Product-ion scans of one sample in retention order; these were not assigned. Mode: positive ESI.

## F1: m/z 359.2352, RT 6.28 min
77.9598: 59,
124.9943: 52,
139.1130: 59,
181.0788: 58,
208.1167: 73,
217.0282: 53,
230.1264: 56,
235.1734: 56,
240.0346: 64,
264.1610: 55,
266.0822: 69,
266.1595: 69,
275.1588: 100,
300.9076: 56,
341.2162: 76,
343.2325: 59,
357.1496: 88,
357.2043: 69

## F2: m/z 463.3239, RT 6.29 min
111.0388: 77,
143.0075: 92,
180.0067: 74,
182.1165: 87,
184.1251: 77,
197.0753: 76,
199.1028: 81,
208.0507: 87,
226.9529: 76,
268.0559: 76,
322.1516: 79,
337.1685: 77,
340.6998: 94,
382.0983: 81,
434.7314: 100,
453.8507: 87,
454.7535: 89,
461.7350: 77

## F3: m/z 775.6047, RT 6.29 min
137.0928: 45,
187.1125: 43,
237.0812: 42,
319.1409: 42,
329.2471: 47,
333.1652: 62,
373.1704: 43,
376.2093: 48,
377.2343: 100,
402.8304: 49,
421.2599: 62,
447.1822: 46,
575.3011: 54,
602.7183: 42,
685.4193: 48,
709.4268: 51,
773.4573: 44,
773.5587: 57

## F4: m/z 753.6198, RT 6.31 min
149.0934: 16,
159.1185: 17,
163.1465: 14,
341.2130: 17,
377.2307: 15,
410.1518: 15,
663.5339: 17,
681.5368: 73,
682.5531: 17,
699.5535: 100,
700.5601: 52,
701.5540: 28,
717.5698: 53,
718.5743: 18,
735.5751: 73,
736.5827: 39,
737.5853: 24,
738.6005: 16

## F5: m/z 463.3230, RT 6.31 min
121.9895: 64,
156.0732: 60,
210.1080: 63,
215.0951: 69,
248.0916: 62,
271.0878: 68,
273.0142: 58,
285.1317: 62,
324.0617: 59,
353.1908: 62,
356.1345: 65,
377.1949: 100,
377.2360: 96,
394.2547: 74,
415.1556: 58,
432.5232: 58,
442.1936: 69,
446.7534: 65

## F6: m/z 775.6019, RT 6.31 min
151.0727: 37,
222.1498: 43,
263.1531: 37,
268.1799: 39,
285.1461: 38,
335.2934: 40,
377.2330: 100,
378.2413: 57,
387.1715: 40,
389.2885: 40,
420.2310: 89,
421.2416: 42,
421.2959: 44,
443.1271: 38,
467.2329: 42,
479.3139: 37,
525.4332: 44,
771.4946: 48

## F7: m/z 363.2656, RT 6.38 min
100.9507: 14,
148.1207: 13,
149.0958: 14,
149.1346: 19,
157.1014: 13,
161.0969: 14,
169.0880: 14,
169.1089: 17,
179.0863: 13,
187.1125: 14,
195.1111: 14,
261.1139: 18,
265.1905: 15,
275.1652: 13,
345.2507: 14,
347.2302: 19,
361.1931: 13,
361.2373: 100

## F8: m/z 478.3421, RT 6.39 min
123.1239: 45,
161.0969: 50,
241.1025: 42,
273.1029: 58,
281.1317: 40,
290.1848: 45,
314.2934: 44,
329.2003: 41,
398.1677: 41,
417.1160: 40,
423.7990: 47,
434.2600: 63,
435.2715: 100,
439.1360: 80,
441.3111: 41,
449.2888: 82,
475.3235: 89,
476.7514: 55

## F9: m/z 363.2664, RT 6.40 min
105.0722: 8,
150.1326: 8,
157.0908: 8,
165.1297: 9,
179.1056: 9,
225.1312: 8,
233.1214: 8,
238.9447: 8,
257.1921: 8,
290.2251: 10,
304.2626: 13,
319.2280: 9,
323.1740: 8,
332.1710: 8,
344.2960: 10,
345.2478: 11,
346.8905: 10,
361.2368: 100

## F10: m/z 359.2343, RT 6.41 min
91.8627: 13,
157.0865: 15,
159.0327: 13,
171.1045: 13,
186.1069: 12,
189.1047: 12,
205.0881: 14,
241.1983: 13,
264.1061: 14,
282.9026: 13,
284.1624: 12,
315.1971: 14,
332.1492: 13,
342.2258: 13,
343.8067: 18,
356.2734: 12,
357.2044: 100,
357.2806: 14

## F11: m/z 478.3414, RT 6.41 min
152.0304: 39,
193.0854: 44,
194.1673: 44,
247.0928: 50,
256.1063: 49,
277.1359: 66,
286.0606: 41,
288.1273: 48,
318.8852: 43,
322.0411: 42,
334.8599: 40,
341.2069: 52,
370.1938: 60,
402.2996: 43,
434.2517: 100,
450.2865: 50,
462.2057: 43,
475.3284: 49

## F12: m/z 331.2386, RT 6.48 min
45.9442: 48,
107.0867: 49,
135.0018: 54,
138.0637: 54,
193.0809: 100,
200.1122: 51,
229.0803: 51,
232.1533: 52,
259.2140: 46,
264.1288: 47,
268.1082: 54,
274.1859: 48,
275.1289: 51,
276.1266: 51,
277.0531: 51,
279.2267: 53,
311.9696: 52,
329.2322: 49

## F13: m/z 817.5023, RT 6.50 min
158.9624: 2,
189.1266: 3,
328.7672: 2,
333.1289: 1,
349.8503: 2,
384.2511: 30,
384.9507: 2,
385.2560: 8,
418.2700: 2,
420.2281: 100,
421.2293: 27,
422.2255: 27,
423.2279: 10,
424.2365: 1,
436.2029: 2,
813.5574: 2,
814.5715: 3,
815.5023: 2

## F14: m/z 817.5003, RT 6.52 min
171.1409: 2,
201.1267: 2,
345.2026: 2,
384.2504: 33,
385.2542: 10,
407.2473: 2,
418.3237: 3,
420.2272: 100,
421.2314: 22,
422.2267: 31,
423.2255: 6,
424.2169: 3,
557.2383: 2,
592.2956: 2,
725.7849: 2,
813.5763: 6,
814.5735: 4,
815.5726: 3

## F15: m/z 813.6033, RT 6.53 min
275.1140: 1,
384.2512: 6,
394.2111: 1,
416.2740: 2,
417.2153: 1,
418.2712: 2,
419.2295: 2,
419.2747: 3,
420.2286: 100,
421.2318: 15,
422.2244: 15,
423.2298: 4,
681.7725: 1,
695.7934: 1,
730.2355: 1,
730.3127: 1,
775.5562: 1,
811.4376: 1

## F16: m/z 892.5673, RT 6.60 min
195.1393: 13,
253.2268: 13,
369.1578: 14,
400.1669: 19,
432.2054: 21,
536.3083: 14,
581.2778: 36,
582.2812: 16,
594.3374: 15,
696.3401: 33,
697.3439: 20,
736.2284: 19,
739.2874: 14,
777.4749: 14,
870.5215: 17,
888.5413: 26,
889.5344: 28,
890.5132: 100

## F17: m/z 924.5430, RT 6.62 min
215.1480: 9,
219.1797: 11,
226.9470: 9,
229.9187: 9,
352.2146: 10,
385.1780: 9,
523.2835: 11,
540.3525: 9,
567.0189: 9,
638.2984: 10,
643.3757: 13,
710.3351: 14,
776.7775: 9,
860.5175: 9,
921.4637: 16,
922.0117: 100,
922.5038: 22,
923.0049: 34

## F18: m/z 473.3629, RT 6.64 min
146.9125: 85,
159.0780: 75,
200.9548: 63,
212.0160: 91,
252.2523: 66,
253.1094: 69,
254.2154: 72,
295.1784: 69,
336.9315: 63,
342.6901: 68,
362.2021: 63,
386.3070: 69,
395.1959: 72,
412.9089: 65,
428.1835: 100,
429.2318: 68,
470.1667: 75,
471.2373: 68

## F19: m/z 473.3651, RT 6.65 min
100.9647: 78,
133.0990: 80,
219.0675: 72,
219.1470: 73,
237.0999: 97,
246.1444: 100,
315.1903: 82,
334.1942: 77,
387.2043: 93,
392.1323: 82,
397.8862: 72,
408.2442: 73,
409.1533: 87,
411.2569: 83,
430.2051: 88,
460.1978: 98,
465.8965: 73,
470.7623: 88

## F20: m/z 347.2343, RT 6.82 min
147.1178: 7,
187.1076: 9,
220.1422: 35,
221.1155: 29,
221.1409: 9,
234.1560: 9,
235.1307: 12,
249.1467: 10,
260.1334: 7,
260.1740: 14,
261.1462: 100,
262.1495: 13,
274.1852: 8,
275.1990: 10,
289.2143: 23,
301.1804: 13,
329.2096: 13,
345.2361: 23

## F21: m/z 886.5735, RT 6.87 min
116.0765: 46,
147.9949: 36,
158.9650: 38,
163.1364: 41,
170.0625: 32,
182.1221: 38,
224.2098: 30,
243.1647: 36,
382.1570: 36,
395.1996: 41,
434.1926: 34,
496.3118: 32,
581.2750: 69,
696.3391: 100,
777.4658: 38,
831.5222: 66,
884.5181: 35,
884.5677: 38

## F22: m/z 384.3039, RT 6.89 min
124.9901: 34,
135.0805: 38,
165.1350: 51,
244.1774: 62,
261.2171: 34,
269.2043: 35,
290.1610: 44,
300.9012: 37,
305.2032: 32,
309.2068: 41,
313.0815: 35,
316.1485: 34,
317.2036: 33,
323.8293: 38,
349.2593: 35,
353.8780: 34,
374.4213: 32,
382.2309: 100

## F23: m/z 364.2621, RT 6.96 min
105.0660: 35,
109.0309: 39,
109.1057: 34,
181.0814: 43,
213.9263: 32,
239.2122: 32,
254.7737: 34,
265.1417: 36,
275.9544: 34,
300.2555: 35,
317.1995: 34,
321.1060: 36,
328.3451: 43,
331.1235: 32,
332.1635: 40,
332.1925: 38,
362.2334: 46,
362.3083: 100

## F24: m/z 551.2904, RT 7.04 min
141.0086: 69,
153.9673: 82,
218.1610: 62,
231.0599: 72,
288.9213: 65,
349.1062: 72,
407.2150: 69,
431.1666: 68,
433.2059: 62,
449.2336: 66,
461.2341: 100,
464.2404: 63,
470.1703: 66,
475.1970: 66,
523.2826: 69,
524.2763: 93,
533.2584: 93,
534.2573: 77

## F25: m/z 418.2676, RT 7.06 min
225.1248: 84,
239.1534: 84,
247.2926: 94,
316.1368: 84,
321.2381: 81,
322.2368: 100,
351.3474: 89,
372.9892: 87,
373.0738: 89,
373.1929: 98,
414.8669: 82,
416.1283: 89,
416.2704: 90

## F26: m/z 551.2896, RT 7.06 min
263.1299: 45,
322.2547: 59,
339.2025: 50,
400.1784: 51,
418.2538: 50,
419.2677: 49,
449.2034: 53,
462.1962: 61,
462.2497: 48,
476.2597: 46,
522.2234: 46,
523.2695: 71,
524.2349: 49,
524.2770: 99,
533.2615: 100,
534.2552: 51,
548.8344: 57,
549.3931: 55

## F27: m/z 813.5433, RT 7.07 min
305.2057: 1,
418.2480: 100,
419.2505: 21,
420.2442: 32,
421.2493: 7,
422.2467: 3

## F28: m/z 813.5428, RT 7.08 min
288.9181: 1,
418.2494: 100,
419.2516: 28,
420.2469: 34,
421.2485: 4,
422.2503: 3

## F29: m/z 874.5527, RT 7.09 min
91.1261: 47,
182.0628: 48,
182.1249: 49,
199.1338: 69,
226.9517: 78,
333.2452: 51,
345.2367: 67,
479.2832: 50,
578.3375: 57,
650.3446: 54,
652.4451: 46,
656.8589: 45,
667.7761: 46,
759.4586: 97,
760.4413: 47,
870.5602: 100,
871.4827: 67,
872.5377: 79

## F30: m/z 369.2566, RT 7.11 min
158.9976: 84,
163.0296: 60,
163.1288: 73,
197.0783: 78,
201.1240: 85,
209.0797: 72,
217.1163: 78,
225.1284: 100,
240.2753: 63,
249.2715: 72,
275.1588: 66,
291.2363: 70,
313.1416: 63,
328.6664: 69,
333.2636: 69,
349.7501: 75,
364.1054: 64,
367.2144: 72

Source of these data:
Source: Cyanobacteria
Acquired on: maXis
Preparation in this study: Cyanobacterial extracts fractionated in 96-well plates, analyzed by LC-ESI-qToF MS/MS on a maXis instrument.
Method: LC-ESI-qToF MS/MS, maXis
Project: Cyanobacteria
Accession: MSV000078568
